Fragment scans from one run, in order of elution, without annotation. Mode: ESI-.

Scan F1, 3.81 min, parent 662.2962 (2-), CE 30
161.0451 : 13
221.0673 : 7
319.1289 : 30
537.7642 : 7
545.2390 : 10
587.2501 : 21
617.2978 : 56
617.7996 : 33
618.2987 : 8
618.7888 : 14
631.2396 : 17
640.3016 : 19
640.8060 : 15
943.4883 : 8
944.5035 : 9
1073.5507 : 28
1074.5569 : 17
1076.5358 : 16
1119.5581 : 22
1120.5510 : 9
1220.5740 : 22
1221.5663 : 10
1235.6057 : 10
1236.6143 : 8
1279.6013 : 19
1280.5978 : 100
1281.6010 : 45
1282.5975 : 14

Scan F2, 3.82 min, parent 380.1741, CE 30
61.9881 : 1
80.9650 : 1
124.0072 : 2
160.8411 : 2
252.0541 : 1
335.1855 : 1
363.1808 : 1
380.1735 : 100

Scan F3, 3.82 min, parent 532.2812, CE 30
59.0324 : 1
124.0074 : 1
166.0176 : 1
532.2796 : 100

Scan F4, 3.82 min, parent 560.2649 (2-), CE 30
131.0348 : 16
471.2407 : 100
471.7424 : 46
472.2430 : 3
537.2606 : 4
537.7659 : 2
811.4466 : 42
812.4506 : 18
913.4874 : 3
943.4812 : 2
1075.5300 : 36
1076.5331 : 20

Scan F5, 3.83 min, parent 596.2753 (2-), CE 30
127.5098 : 4
127.6212 : 2
471.2401 : 4
552.2662 : 5
552.7682 : 3
811.4458 : 5
925.4785 : 3
943.4876 : 7
944.4914 : 3
967.4871 : 2
985.4973 : 2
1087.5306 : 9
1088.5319 : 5
1105.5381 : 3
1147.5514 : 100
1148.5541 : 56
1149.5577 : 4

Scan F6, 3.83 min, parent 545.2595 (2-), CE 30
116.1718 : 2
131.0348 : 14
154.0622 : 5
401.1811 : 9
443.1893 : 7
456.2354 : 100
456.7374 : 45
463.2634 : 2
464.2809 : 3
522.2563 : 3
522.7598 : 2
545.2629 : 23
763.4287 : 2
781.4353 : 42
782.4378 : 16
895.4643 : 2
1045.5183 : 43
1046.5242 : 22

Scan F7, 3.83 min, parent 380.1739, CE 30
69.9738 : 12
79.9575 : 16
80.9652 : 88
124.0070 : 16
143.0708 : 32
160.8410 : 21
252.0547 : 13
319.1907 : 17
335.1866 : 98
337.2037 : 16
345.2245 : 21
363.1809 : 100
380.1746 : 91

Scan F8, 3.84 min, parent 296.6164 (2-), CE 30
80.9650 : 1
96.9599 : 3
139.0511 : 1
252.1346 : 2
253.1440 : 1
296.6159 : 100
496.2729 : 3
497.2762 : 1

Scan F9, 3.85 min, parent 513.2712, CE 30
56.9198 : 1
57.0312 : 4
337.1994 : 1
513.2709 : 100

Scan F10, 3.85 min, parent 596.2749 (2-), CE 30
127.7326 : 4
471.7426 : 4
472.2428 : 5
530.2773 : 9
552.7681 : 3
553.2701 : 10
553.7736 : 2
598.2885 : 5
811.4496 : 3
812.4474 : 6
813.4549 : 5
926.4795 : 3
927.4771 : 3
943.4799 : 2
944.4906 : 7
945.4911 : 8
946.4962 : 2
1088.5354 : 9
1089.5360 : 15
1090.5385 : 4
1107.5525 : 3
1147.5566 : 3
1148.5540 : 45
1149.5571 : 100
1150.5594 : 30
1151.5581 : 7

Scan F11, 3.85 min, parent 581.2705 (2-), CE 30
124.1749 : 4
124.2866 : 2
253.1303 : 4
456.2371 : 3
535.3131 : 2
537.2592 : 5
537.7642 : 3
781.4351 : 4
913.4753 : 6
914.4850 : 4
925.4797 : 3
1057.5198 : 10
1058.5245 : 6
1075.5297 : 4
1117.5402 : 100
1118.5444 : 55
1119.5514 : 5

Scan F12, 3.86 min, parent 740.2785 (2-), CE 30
253.0500 : 39
254.0543 : 4
333.0065 : 100
334.0099 : 13
1087.5289 : 3
1105.5424 : 3
1147.5510 : 87
1148.5546 : 46
1149.5563 : 4

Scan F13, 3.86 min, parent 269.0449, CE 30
268.9687 : 1
268.9845 : 1
269.0444 : 100
269.1216 : 1

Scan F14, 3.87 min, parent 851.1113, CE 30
253.0499 : 94
254.0534 : 3
333.0063 : 100
334.0098 : 3

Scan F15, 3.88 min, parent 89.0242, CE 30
44.9981 : 100

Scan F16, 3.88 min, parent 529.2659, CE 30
58.9209 : 4
80.9650 : 1
154.0623 : 2
447.2681 : 2
448.2790 : 3
483.3311 : 1
529.2656 : 100

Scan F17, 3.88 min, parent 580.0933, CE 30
61.9883 : 19
85.0295 : 2
152.9956 : 3
268.0368 : 2
269.0451 : 100
270.0499 : 3
311.0555 : 9
534.4274 : 6

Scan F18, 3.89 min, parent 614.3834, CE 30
68.2662 : 4
96.9598 : 2
269.0450 : 1
614.3831 : 100

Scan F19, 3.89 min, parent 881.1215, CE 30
253.0499 : 2
269.0444 : 9
283.0605 : 100
284.0635 : 4
333.0060 : 2
363.0168 : 39

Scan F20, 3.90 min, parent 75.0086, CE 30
72.9930 : 2
75.0086 : 100

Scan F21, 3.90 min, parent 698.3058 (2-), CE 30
150.1852 : 4
150.2964 : 3
161.0455 : 2
179.0562 : 5
221.0664 : 11
263.0778 : 3
552.2720 : 3
633.2955 : 3
633.7948 : 2
991.4944 : 2
1009.5035 : 3
1187.5753 : 2
1291.5902 : 6
1292.5824 : 5
1309.6025 : 3
1333.6093 : 5
1334.6107 : 3
1351.6154 : 100
1352.6149 : 64
1353.6013 : 8

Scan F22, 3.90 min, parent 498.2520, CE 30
55.3624 : 4
498.2517 : 100

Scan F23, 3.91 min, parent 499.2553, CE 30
353.1547 : 1
499.2554 : 100

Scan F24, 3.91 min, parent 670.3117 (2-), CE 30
161.0453 : 6
163.0615 : 2
615.3046 : 4
615.8040 : 3
624.3062 : 100
624.8077 : 65
625.3107 : 7
1069.5416 : 6
1070.5569 : 4
1087.5679 : 44
1088.5674 : 21
1089.5643 : 2
1249.6250 : 14
1250.6206 : 10
1251.6223 : 3
1294.6180 : 4

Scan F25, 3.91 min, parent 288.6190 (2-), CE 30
79.9572 : 2
80.9650 : 3
84.6392 : 1
96.9600 : 4
109.0657 : 1
116.0716 : 1
159.0715 : 1
164.2896 : 1
175.8359 : 1
245.9373 : 1
288.6188 : 100
480.2788 : 3
481.2779 : 1
561.4058 : 1

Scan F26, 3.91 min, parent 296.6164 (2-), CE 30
96.9600 : 3
296.6160 : 100
496.2729 : 3
497.2757 : 1

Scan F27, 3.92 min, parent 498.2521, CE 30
79.9571 : 12
81.9349 : 11
96.9601 : 17
124.0071 : 20
154.0633 : 13
353.1525 : 100
402.2312 : 13

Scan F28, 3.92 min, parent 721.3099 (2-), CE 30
150.1848 : 4
179.0558 : 4
180.0058 : 3
221.0675 : 6
232.2551 : 3
253.0515 : 4
333.0089 : 8
721.2995 : 9
1009.4880 : 3
1138.3792 : 3
1351.2052 : 5
1351.6169 : 100
1352.0139 : 6
1352.6174 : 75
1353.6042 : 9

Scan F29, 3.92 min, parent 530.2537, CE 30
58.9207 : 21
80.9650 : 8
154.0619 : 12
448.2806 : 100

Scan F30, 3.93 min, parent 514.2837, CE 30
513.2734 : 1
514.0785 : 1
514.2821 : 100
514.4427 : 1
514.4818 : 1

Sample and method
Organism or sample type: Mus musculus
Acquired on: Thermo Orbitrap Exploris 120
This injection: treatment: sodium fluoride (gavage); strain: C57BL/6J; dose: 24 mg/kg; extract: 80% methanol-water; time: 8 weeks; material: ileal contents
Project: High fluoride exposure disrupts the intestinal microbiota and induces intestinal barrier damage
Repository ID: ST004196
